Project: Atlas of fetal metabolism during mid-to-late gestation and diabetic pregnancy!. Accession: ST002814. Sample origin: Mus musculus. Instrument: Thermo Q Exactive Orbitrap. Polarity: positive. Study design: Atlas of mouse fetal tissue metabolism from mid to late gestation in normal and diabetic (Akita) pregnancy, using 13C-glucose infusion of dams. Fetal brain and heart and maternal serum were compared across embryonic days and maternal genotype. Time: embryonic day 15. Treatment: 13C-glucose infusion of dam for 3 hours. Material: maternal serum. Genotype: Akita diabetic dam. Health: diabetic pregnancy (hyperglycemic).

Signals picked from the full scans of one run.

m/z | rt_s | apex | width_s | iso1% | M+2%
682.6611 | 1010 | 6.9e4 | 23 | - | -
78.9374 | 1010 | 6.3e4 | 40 | - | -
520.7056 | 1010 | 6.1e4 | 20 | - | -
202.8969 | 1010 | 5.9e4 | 36 | - | -
667.7183 | 1010 | 5.9e4 | 16 | - | -
364.8083 | 1010 | 5.8e4 | 16 | - | -
542.6875 | 1010 | 5.5e4 | 19 | - | -
264.8527 | 1010 | 5.5e4 | 23 | - | -
536.7630 | 1010 | 5.5e4 | 16 | - | -
204.8895 | 1010 | 5.4e4 | 36 | - | -
652.7120 | 1010 | 4.8e4 | 33 | - | -
162.8439 | 1010 | 4.8e4 | 30 | - | -
584.7037 | 1010 | 4.8e4 | 16 | - | -
890.6418 | 1010 | 4.8e4 | 16 | - | -
594.7250 | 1010 | 4.7e4 | 27 | - | -
216.8319 | 1010 | 4.4e4 | 20 | - | -
567.7629 | 1010 | 4.3e4 | 26 | - | -
348.8347 | 1010 | 4.2e4 | 30 | - | -
768.6407 | 1010 | 3.8e4 | 13 | - | -
260.8111 | 1010 | 2.5e4 | 37 | - | -
80.9541 | 1013 | 3.5e5 | 46 | - | -
340.8283 | 1013 | 2.9e5 | 19 | - | -
354.7783 | 1013 | 2.9e5 | 19 | - | -
728.6880 | 1013 | 2.6e5 | 23 | 19 | 44
462.7661 | 1013 | 2.3e5 | 23 | - | -
706.7058 | 1013 | 2.2e5 | 19 | - | -
424.8103 | 1013 | 2.2e5 | 23 | - | -
144.9092 | 1013 | 2.1e5 | 46 | - | -
234.8389 | 1013 | 2.1e5 | 23 | - | -
378.7841 | 1013 | 2.1e5 | 19 | - | -
524.7666 | 1013 | 2.0e5 | 19 | - | -
560.7244 | 1013 | 1.9e5 | 19 | - | -
316.7841 | 1013 | 1.9e5 | 19 | - | -
476.7422 | 1013 | 1.8e5 | 19 | - | -
482.7503 | 1013 | 1.8e5 | 23 | - | -
538.7425 | 1013 | 1.7e5 | 16 | - | -
790.6880 | 1013 | 1.7e5 | 19 | - | -
774.7143 | 1013 | 1.6e5 | 30 | - | -
400.7662 | 1013 | 1.6e5 | 19 | - | -
660.6800 | 1013 | 1.5e5 | 19 | - | -
744.6613 | 1013 | 1.5e5 | 19 | - | -
546.7485 | 1013 | 1.5e5 | 23 | 27 | -
566.7321 | 1013 | 1.5e5 | 23 | - | -
420.7500 | 1013 | 1.5e5 | 23 | - | -
144.9341 | 1013 | 1.2e5 | 26 | - | -
440.7842 | 1013 | 1.2e5 | 16 | - | -
806.6622 | 1013 | 1.1e5 | 16 | - | -
638.6973 | 1013 | 1.1e5 | 13 | - | -
722.6788 | 1013 | 1.1e5 | 23 | - | -
708.7042 | 1013 | 1.1e5 | 16 | 57 | 53
582.7065 | 1013 | 1.0e5 | 23 | - | -
912.6257 | 1013 | 1.0e5 | 23 | - | -
94.9196 | 1013 | 9.6e4 | 27 | - | -
94.9051 | 1013 | 9.6e4 | 30 | - | -
356.7764 | 1013 | 9.5e4 | 19 | - | -
746.6596 | 1013 | 9.3e4 | 16 | - | -
478.7401 | 1013 | 9.3e4 | 13 | - | -
414.7419 | 1013 | 8.9e4 | 20 | - | -
792.6866 | 1013 | 8.5e4 | 16 | - | -
406.7740 | 1013 | 8.2e4 | 27 | - | -
200.8617 | 1013 | 8.0e4 | 33 | - | -
302.8083 | 1013 | 7.9e4 | 16 | - | -
562.7223 | 1013 | 7.3e4 | 16 | - | -
220.8633 | 1013 | 7.3e4 | 23 | - | -
540.7405 | 1013 | 7.2e4 | 16 | - | -
844.6168 | 1013 | 6.7e4 | 16 | - | -
498.7235 | 1013 | 6.6e4 | 13 | - | -
78.9483 | 1013 | 6.6e4 | 40 | - | -
914.6235 | 1013 | 6.2e4 | 30 | - | -
776.7132 | 1013 | 6.1e4 | 27 | - | -
930.5974 | 1013 | 6.1e4 | 13 | - | -
850.6250 | 1013 | 5.7e4 | 23 | - | -
484.7477 | 1013 | 5.6e4 | 23 | - | -
162.8760 | 1013 | 5.3e4 | 33 | - | -
668.6856 | 1013 | 5.2e4 | 20 | - | -
701.7222 | 1013 | 5.1e4 | 20 | - | -
78.9641 | 1013 | 5.1e4 | 40 | - | -
660.7309 | 1013 | 5.0e4 | 20 | - | -
98.9260 | 1013 | 4.9e4 | 20 | - | -
679.7087 | 1013 | 4.6e4 | 16 | - | -
81.9882 | 1013 | 4.5e4 | 50 | - | -
162.9209 | 1013 | 4.1e4 | 36 | - | -
178.8983 | 1013 | 3.7e4 | 26 | - | -
712.7141 | 1016 | 2.6e5 | 30 | 18 | -
160.8461 | 1016 | 2.5e5 | 34 | - | -
466.7765 | 1016 | 2.5e5 | 30 | - | -
300.8489 | 1016 | 1.4e5 | 30 | - | -
530.7747 | 1016 | 1.4e5 | 26 | - | -
492.8185 | 1016 | 1.0e5 | 36 | - | -
896.6522 | 1016 | 8.8e4 | 27 | - | -
526.7142 | 1016 | 7.8e4 | 27 | - | -
240.8853 | 1016 | 7.3e4 | 40 | - | -
636.7178 | 1016 | 6.5e4 | 13 | - | -
858.6960 | 1016 | 6.4e4 | 27 | - | -
874.6697 | 1016 | 6.0e4 | 23 | - | -
160.8731 | 1016 | 5.9e4 | 47 | - | -
620.7438 | 1016 | 5.2e4 | 27 | - | -
578.7528 | 1016 | 5.1e4 | 30 | - | -
568.7299 | 1016 | 4.9e4 | 33 | - | -
678.7068 | 1016 | 4.6e4 | 27 | - | -
